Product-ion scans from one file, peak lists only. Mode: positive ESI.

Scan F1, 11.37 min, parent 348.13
x = { 330.266,329.148,185.149,232.284,136.132,303.285,227.136,248.107,331.234,287.163,288.184,201.209,158.088,339.751,319.254,247.070,259.144,311.191,249.094,246.063,129.163,302.233,269.146,211.064,256.765,219.268,186.122,216.916,235.290,276.318,200.118,226.080,305.244,184.229,216.104,279.231 };
height = { 100,99,41,28,27,25,25,24,24,18,17,17,15,15,14,14,13,11,11,10,9,9,9,9,8,8,8,8,7,6,6,6,6,6,6,6 };

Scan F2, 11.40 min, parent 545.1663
x = { 526.235,527.253,528.345,364.275,501.126,382.261,500.306,398.087,397.167,383.214,416.327,425.211,417.347,426.355,424.098,430.216,470.190,427.360,484.213,509.246,485.153,432.324,415.278,460.085,368.052,363.440,445.171,454.121,429.312,456.553,381.222,372.437,431.362,399.244,408.341,413.153 };
height = { 100,81,33,28,27,25,23,20,20,20,20,19,17,16,16,15,15,15,15,14,14,14,14,13,13,13,13,12,12,11,11,11,11,11,10,10 };

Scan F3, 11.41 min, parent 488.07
x = { 469.259,470.215,443.218,478.516,427.153,368.189,471.239,367.253,370.244,353.178,452.294,341.190,444.188,413.201,325.184,359.334,374.213,369.061,457.328,372.341,428.163,355.263,373.260,340.186,451.274,429.235,358.363,442.346,326.326,441.148,426.037,445.222,398.398,414.124,304.185,357.341 };
height = { 100,70,30,27,25,25,22,19,16,15,15,15,14,14,14,14,13,12,12,12,12,12,11,11,11,11,10,10,10,10,9,9,9,9,9,9 };

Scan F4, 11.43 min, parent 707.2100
x = { 688.423,687.599,689.288,544.193,543.286,662.480,646.314,645.265,526.246,525.125,661.285,690.329,677.524,663.330,647.465,654.208,680.280,607.212,501.420,591.310,644.489,594.170,559.235,586.430,537.110,545.311,630.626,592.372,639.669,587.461,585.328,697.666,633.534,671.105,634.356,631.792 };
height = { 100,85,53,37,37,29,26,24,23,22,22,21,20,16,15,15,14,14,14,14,14,13,13,13,13,12,12,12,12,12,12,12,11,11,11,11 };

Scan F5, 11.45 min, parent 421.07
x = { 287.203,402.159,403.164,404.165,246.016,270.113,377.265,360.271,330.086,411.106,412.079,305.167,273.082,361.183,376.190,241.062,331.031,321.192,384.081,304.271,259.270,306.186,385.155,375.203,258.257,265.115,301.177,289.194,346.315,374.279,303.327,291.313,292.161,359.365,262.096,390.360 };
height = { 100,55,51,35,19,17,15,14,13,13,13,10,9,9,9,8,8,7,7,7,7,7,6,6,6,6,6,6,6,6,5,5,5,5,5,5 };

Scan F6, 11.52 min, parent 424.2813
x = { 237.118,266.264,265.013,406.227,405.243,282.173,407.365,378.190,310.238,277.223,387.237,140.174,415.202,365.159,222.081,244.078,309.211,366.845,388.360,364.184,339.200,363.323,334.197,242.282,276.272,308.245,381.069,307.328,377.004,292.319 };
height = { 100,39,28,25,19,15,14,11,10,8,7,6,6,6,6,6,6,5,5,5,5,4,4,4,4,4,3,3,3,3 };

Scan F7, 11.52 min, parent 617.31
x = { 598.419,599.405,557.228,558.215,600.279,501.325,572.276,543.116,573.190,607.908,368.103,499.217,469.220,455.116,496.256,483.299,370.198,369.225,597.638,497.266,516.183,436.265,502.301,485.237,508.686,517.071,515.512,544.171,503.340,451.274,554.416,486.811,437.094,500.288,526.647,454.234 };
height = { 100,70,42,31,27,27,23,23,22,17,16,15,14,14,14,14,14,13,13,13,12,12,12,11,10,10,10,10,9,9,9,9,9,9,9,9 };

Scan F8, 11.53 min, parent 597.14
x = { 578.317,579.303,515.207,434.264,552.258,587.328,506.289,353.294,344.154,425.387,580.332,553.306,515.943,476.265,535.651,562.309,481.256,522.250,468.199,435.303,537.239,566.312,477.253,534.386,497.315,498.044,450.268,368.221,405.350,478.051,496.398,449.277,523.168,567.347,493.407,467.109 };
height = { 100,60,48,46,40,39,37,34,27,26,24,22,21,20,18,18,16,14,14,14,13,13,13,12,12,12,11,10,10,10,10,10,9,9,9,9 };

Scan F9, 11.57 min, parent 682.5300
x = { 663.172,664.111,665.138,638.297,637.194,535.269,621.105,607.383,608.212,552.247,566.276,534.331,623.232,651.220,527.238,582.149,672.376,592.085,563.013,561.361,581.154,553.302,519.429,554.180,599.128,568.385,536.002,666.125,606.627,653.380,639.503,453.229,520.483,593.342,506.180,498.956 };
height = { 100,91,57,31,27,25,23,21,21,20,20,19,19,18,17,16,16,16,14,14,13,13,13,13,12,12,12,11,11,11,11,11,11,11,11,10 };

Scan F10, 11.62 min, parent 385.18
x = { 366.125,367.188,368.169,203.129,294.368,340.190,375.150,204.120,255.062,287.234,325.068,324.134,237.151,376.279,286.157,213.226,341.128,252.211,270.155,284.125,272.300,269.185,285.138,230.082,271.164,273.196,348.192,349.355,253.191,342.126,223.249,326.148,268.192,156.196,338.297,297.233 };
height = { 100,43,24,13,13,11,10,10,10,10,8,8,7,7,6,6,6,6,6,6,6,6,5,5,5,5,5,5,5,5,4,4,4,4,4,4 };

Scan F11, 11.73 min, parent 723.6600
x = { 705.285,706.228,704.385,576.241,678.324,679.331,680.154,655.248,381.187,681.207,687.245,575.492,649.394,543.359,561.262,662.316,607.373,608.198,713.681,663.226,606.172,632.975,539.110,603.426,609.222,707.281,693.352,595.273,509.252,533.220,656.690,688.371,711.462,494.232,577.172,594.440 };
height = { 100,76,76,28,27,26,24,23,19,17,16,16,16,15,15,15,15,15,14,14,14,14,14,14,14,14,13,13,13,13,12,12,12,12,12,12 };

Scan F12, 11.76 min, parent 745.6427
x = { 729.244,730.218,689.339,728.283,702.324,711.226,703.369,704.295,715.047,687.196,591.077,731.160,585.240,500.412,600.153,686.323,626.449,710.220,584.297,599.060,627.189,716.600,615.230,632.316,423.252,633.385,631.256,671.138,404.418,501.545,581.485,566.506,738.255,673.096,712.176,586.172 };
height = { 100,51,48,44,27,25,25,25,23,21,19,19,18,18,17,15,15,14,13,13,13,13,13,13,12,12,12,12,12,12,11,11,11,11,11,10 };

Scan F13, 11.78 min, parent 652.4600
x = { 633.342,634.291,635.405,642.572,489.304,553.234,608.258,552.486,577.079,592.228,536.287,551.149,576.306,593.119,616.273,490.311,607.314,591.163,588.984,531.334,464.156,421.196,615.235,579.103,532.271,522.319,590.215,514.340,365.290,578.106,519.399,538.249,509.242,533.239,575.250,609.996 };
height = { 100,94,46,41,35,34,26,25,25,22,22,21,19,18,18,17,17,17,16,16,15,14,14,14,14,14,13,13,13,13,12,12,12,12,11,11 };

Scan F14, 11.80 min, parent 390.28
x = { 372.251,373.153,371.285,227.128,210.099,330.091,329.200,345.236,273.311,381.099,355.183,354.270,276.306,272.137,275.134,346.206,270.233,262.232,299.237,347.289,228.188,353.126,361.185,300.253,274.317,381.881,243.251,191.225,257.135,230.145,244.136,253.141,374.151,269.088,359.342,258.216 };
height = { 100,78,54,36,28,27,19,17,15,14,14,14,14,13,13,13,12,11,11,10,10,9,9,9,9,9,9,9,9,9,8,8,8,8,7,7 };

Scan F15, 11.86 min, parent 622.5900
x = { 603.220,604.134,605.150,365.226,521.144,577.357,459.377,458.182,578.308,460.546,474.321,521.972,523.254,579.242,418.367,605.880,586.301,612.488,299.114,506.288,591.318,533.306,587.487,490.365,585.402,421.333,430.173,549.293,508.300,548.232,489.348,559.258,475.345,434.157,435.159,495.389 };
height = { 100,88,65,26,25,23,22,21,19,18,18,17,17,17,16,16,14,13,13,13,13,12,12,12,12,11,11,11,11,11,11,10,10,10,10,10 };

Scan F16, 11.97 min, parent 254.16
x = { 195.197,194.223,237.187,236.222,235.171,209.133,220.146,211.046,193.239,212.171 };
height = { 100,66,39,9,4,4,4,4,3,3 };

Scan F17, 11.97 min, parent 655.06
x = { 637.374,636.656,596.415,610.224,638.279,597.568,554.704,635.770,476.316,474.049,527.359,595.375,611.186,581.073,538.251,618.203,329.260,619.277,577.409,594.650,508.242,534.318,557.222,347.077,510.323,524.367,537.356,540.438,539.313,543.253,582.221,624.609,583.348,523.403,475.097,578.232 };
height = { 100,69,68,28,28,26,23,21,20,20,18,18,17,16,16,15,15,13,13,12,12,12,11,11,11,11,10,10,10,9,9,9,9,9,9,9 };

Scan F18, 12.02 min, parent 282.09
x = { 192.058,273.174,136.163,264.146,265.166,263.159,183.125,182.100,150.106,162.114,222.115,192.767,236.191,266.192,209.092,246.033,235.270,200.249 };
height = { 100,39,19,17,15,11,9,7,7,6,6,6,4,4,4,3,3,3 };

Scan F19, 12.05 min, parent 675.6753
x = { 657.279,656.325,658.293,528.187,527.209,630.154,466.923,575.183,631.307,632.318,639.537,555.229,407.218,640.495,546.538,512.322,529.287,494.269,495.220,638.313,665.732,545.392,616.126,659.285,513.224,645.393,576.268,541.181,560.142,542.294,510.348,556.331,574.399,663.709,543.103,514.184 };
height = { 100,69,48,26,26,26,21,21,21,19,19,19,17,17,17,16,14,14,13,13,13,13,13,12,12,12,12,11,11,11,11,11,11,10,10,10 };

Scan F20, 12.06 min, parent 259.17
x = { 241.155,104.085,240.222,242.244,214.180,140.181,222.131,213.210,223.154,197.236,169.050,215.257,144.176,200.239,105.128,166.161,212.194,158.195,229.259,192.224,195.234,190.975,201.171,123.084,130.030 };
height = { 100,51,49,46,41,34,32,26,19,12,11,10,9,8,8,7,7,6,6,6,5,4,4,4,4 };

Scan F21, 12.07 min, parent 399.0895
x = { 383.217,268.185,382.184,266.135,384.130,251.121,250.120,301.236,265.112,267.161,246.078,357.228,283.231,221.068,311.290,269.210,341.155,271.264,356.236,286.207,391.250,136.172,343.264,340.153,299.343,392.177,302.053,270.176,385.096,230.144,300.250,229.289,220.178,197.234,288.167,365.139 };
height = { 100,78,52,28,27,18,17,16,15,14,14,13,13,13,12,12,11,11,11,11,11,10,10,9,9,9,9,8,8,8,8,8,8,7,7,7 };

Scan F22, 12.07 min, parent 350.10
x = { 332.163,331.150,230.173,290.081,306.256,314.230,289.150,333.196,305.218,288.325,234.128,259.223,260.232,221.113,275.311,249.140,229.183,273.050,304.315,188.171,321.196,203.168,313.172,248.248,303.263,320.073,250.179,235.203,201.163,308.199,307.226,256.058,292.192,341.878,319.181,282.870 };
height = { 100,64,39,29,20,19,18,18,16,16,14,14,14,12,12,11,10,10,10,9,9,9,8,7,7,7,7,7,7,6,6,6,6,6,6,6 };

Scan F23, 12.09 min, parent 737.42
x = { 719.222,718.222,720.168,701.299,693.491,590.242,692.438,622.263,527.217,591.197,678.395,661.875,663.021,706.882,607.214,551.193,616.184,571.194,489.046,605.082,617.112,553.164,636.106,676.286,490.143,637.246,677.129,545.967,673.026,608.282,675.296,634.340,557.232,623.150,728.119,646.442 };
height = { 100,60,47,27,22,19,18,17,17,14,14,14,13,13,13,13,12,12,12,12,11,11,10,10,10,10,10,9,9,9,9,9,9,9,9,9 };

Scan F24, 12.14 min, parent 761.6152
x = { 744.295,718.347,742.888,743.516,742.260,687.294,716.120,680.885,717.065,615.328,701.260,600.179,699.064,745.309,614.141,515.485,419.382,747.403,418.019,705.252,580.850,726.553,606.701,508.441,454.928,703.976,725.597,732.191,737.450,588.115,723.906,633.310,700.311,575.331,689.150,752.713 };
height = { 100,70,69,54,52,47,34,32,32,31,30,29,29,29,26,23,22,22,22,21,19,19,18,18,18,18,18,18,18,17,17,17,17,16,16,16 };

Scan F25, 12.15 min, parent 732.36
x = { 714.315,713.338,715.433,671.318,569.290,509.269,672.378,407.105,687.207,570.179,552.115,347.231,585.245,688.248,551.211,642.299,390.212,658.505,659.443,613.115,696.241,689.279,389.156,695.203,673.350,612.166,617.116,670.461,626.321,487.015,527.245,571.117,543.217,641.304,603.459,510.285 };
height = { 100,75,69,62,58,35,32,29,25,21,20,20,19,19,19,16,16,16,16,15,15,14,14,14,14,14,14,13,13,13,13,13,12,12,12,11 };

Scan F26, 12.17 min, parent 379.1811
x = { 361.209,299.219,175.217,217.128,360.170,362.239,343.326,369.988,319.227,246.055,302.268,112.066,332.237,232.139,326.109,288.297,368.908,248.283,334.191,281.196,344.401,300.352,342.269,243.013,320.230,203.123,308.169,257.253,335.259,214.243,230.113,156.181,231.150,306.194,370.978,348.361 };
height = { 100,76,45,38,21,20,16,12,11,9,9,9,9,8,8,7,7,7,6,6,5,5,5,5,5,5,5,5,5,4,4,4,4,4,4,4 };

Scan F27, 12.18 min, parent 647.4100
x = { 628.325,629.232,630.228,602.261,484.241,499.218,531.302,522.369,528.234,603.253,399.859,573.127,527.261,610.289,586.276,518.347,526.084,534.413,539.487,588.237,530.257,604.215,545.508,500.272,442.294,572.230,384.167,585.516,501.271,520.009,574.080,485.283,556.269,638.085,566.333,455.136 };
height = { 100,45,38,24,19,18,18,16,16,14,14,14,13,12,12,12,11,11,11,10,10,10,10,10,10,10,10,9,9,9,9,9,8,8,8,8 };

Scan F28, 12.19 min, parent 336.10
x = { 318.178,317.194,204.173,319.295,275.141,171.056,129.131,216.999,218.175,276.213,292.207,277.254,291.230,262.050,272.226,260.956,289.152,300.171,279.333,251.171,246.204,189.179,290.293,230.205,206.136,205.018,215.171,306.167,245.126,278.220,190.240,221.162,208.067,236.995,268.201,207.052 };
height = { 100,84,66,39,35,33,30,24,21,20,19,18,15,15,15,14,13,12,12,11,11,11,11,11,10,9,9,9,9,9,9,8,8,8,7,7 };

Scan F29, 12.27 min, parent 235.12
x = { 118.080,162.097,166.009,110.067,217.203,207.150,218.139,216.160,190.233,163.203,138.138,167.123,111.112,122.100,189.159 };
height = { 100,54,54,45,38,33,16,16,15,7,7,5,3,3,3 };

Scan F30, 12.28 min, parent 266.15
x = { 248.202,205.043,247.140,206.159,166.123,249.171,144.043,219.018,221.090,230.126,148.073,222.115,145.099,202.234,237.259,220.135,119.074,236.108,137.070,207.096,147.016,209.850,238.253,156.047,223.143,203.140,208.202,112.931,177.147,197.161,159.016,243.220,152.033,175.046,118.025,176.041 };
height = { 100,50,46,28,21,19,16,14,13,11,10,9,9,8,8,8,7,6,6,6,6,5,5,5,5,4,4,4,4,4,4,4,4,4,3,3 };

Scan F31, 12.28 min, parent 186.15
x = { 168.040,169.216,167.065,142.186,105.134,158.187,141.088,157.158,165.020 };
height = { 100,41,25,13,11,6,4,4,3 };

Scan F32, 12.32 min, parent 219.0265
x = { 201.230,200.157,148.157,207.139,157.203,159.101,154.925,120.161 };
height = { 100,53,19,8,5,5,4,4 };

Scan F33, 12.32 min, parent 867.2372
x = { 807.228,705.236,687.072,808.255,848.272,849.428,543.317,857.304,850.449,706.404,847.294,525.202,768.334,688.179,734.251,677.609,777.251,747.219,679.710,776.089,637.521,715.308,829.456,692.952 };
height = { 100,48,21,17,15,15,12,9,9,7,6,6,5,4,4,4,4,4,4,3,3,3,3,3 };

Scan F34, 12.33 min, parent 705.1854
x = { 687.337,444.233,686.311,543.298,645.203,688.367,362.100,685.594,525.163,660.258,557.249,629.403,363.137,458.288,586.206,524.166,646.201,661.365,544.390,643.585,542.411,667.914,573.262,585.035,589.243,558.158,588.262,670.552,590.426,583.740,628.723,575.167,659.075,367.375,531.316,445.406 };
height = { 100,68,64,60,43,40,35,35,34,27,25,24,24,23,22,21,20,19,18,18,17,17,17,15,14,14,14,13,12,12,12,11,11,10,10,10 };

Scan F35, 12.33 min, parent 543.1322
x = { 525.242,524.206,363.152,362.096,381.024,296.270,500.421,526.466,497.268,483.164,412.886,499.289,425.235,507.325,534.044,395.304,508.331,459.269,400.277,368.178,422.018,451.989,533.247,443.123,411.289,396.169,410.193,382.184,423.030,506.205,481.959,428.405,424.394,415.128,414.010,372.115 };
height = { 100,79,64,60,54,41,40,39,37,29,27,25,24,24,24,23,20,20,20,19,19,19,19,17,17,17,16,16,16,16,16,16,16,15,15,14 };

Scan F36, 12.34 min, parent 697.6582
x = { 678.446,679.205,527.345,680.265,637.173,652.391,681.018,653.270,568.401,576.178,624.032,581.344,535.130,579.191,622.064,567.318,636.157,543.269,534.092,583.399,622.974,577.256,654.151,549.189,582.323,651.757,550.138,511.382,668.394,565.248,551.093,528.799,429.190,687.094,600.534,542.211 };
height = { 100,83,64,38,29,24,23,21,16,15,15,15,15,14,14,14,13,13,13,13,12,12,12,12,12,12,11,11,11,10,10,10,10,10,10,10 };

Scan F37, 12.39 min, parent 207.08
x = { 189.214,123.011,147.137,191.061,121.859,171.156,143.143,194.089,190.230,149.094,135.065,139.092,57.033,162.178,178.116,145.059 };
height = { 100,72,53,51,22,21,20,19,13,11,11,9,8,6,6,4 };

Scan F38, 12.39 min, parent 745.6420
x = { 727.210,728.181,726.454,583.242,625.250,700.305,708.878,701.241,565.211,598.105,527.293,685.048,729.085,671.481,559.028,736.833,616.357,564.250,629.145,543.278,615.329,582.429,574.976,655.108,686.039,578.080,661.253,560.962,735.624,584.221,517.491,644.996,463.319,516.257,710.836,403.254 };
height = { 100,91,53,35,31,26,25,25,24,24,20,20,20,19,19,19,18,17,17,16,16,15,15,15,15,14,14,14,14,14,13,13,13,13,13,13 };

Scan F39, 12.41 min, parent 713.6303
x = { 696.220,697.252,698.206,670.213,699.014,671.377,567.219,640.267,438.223,654.008,599.214,585.273,705.326,596.997,596.166,684.328,552.183,678.104,615.971,327.363,625.423,641.175,456.417,549.301,669.087,568.225,528.152,569.173,617.431,439.215,468.369,702.640,655.005,594.180,656.079,615.207 };
height = { 100,68,44,38,29,26,22,20,18,17,14,14,14,13,13,12,12,11,11,11,10,10,10,10,10,10,9,9,9,9,9,8,8,8,8,8 };

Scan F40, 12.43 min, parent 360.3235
x = { 341.317,342.304,343.270,228.114,129.147,246.164,179.149,325.219,242.142,244.225,344.317,317.247,270.084,324.153,147.088,315.338,214.150,229.094,155.916,313.198,130.001,288.161,260.211,211.190,227.099,230.222,292.189,247.153,226.217,189.214,225.269,261.310,316.172,203.034,204.194,257.104 };
height = { 100,62,30,26,20,20,19,19,17,16,16,14,14,13,13,13,13,12,11,11,11,10,10,9,9,8,8,8,7,7,7,6,6,6,6,6 };

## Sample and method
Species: Bacillus
MS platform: LTQ FT
Preparation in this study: Bacterial colonies on agar sampled directly by nanospray desorption electrospray ionisation (nanoDESI) MS/MS on an LTQ FT instrument.
Run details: material: bacterial colony; method: nanoDESI LTQ FT
Study: MS/MS networking guided analysis of molecule and gene cluster families - Figure 1
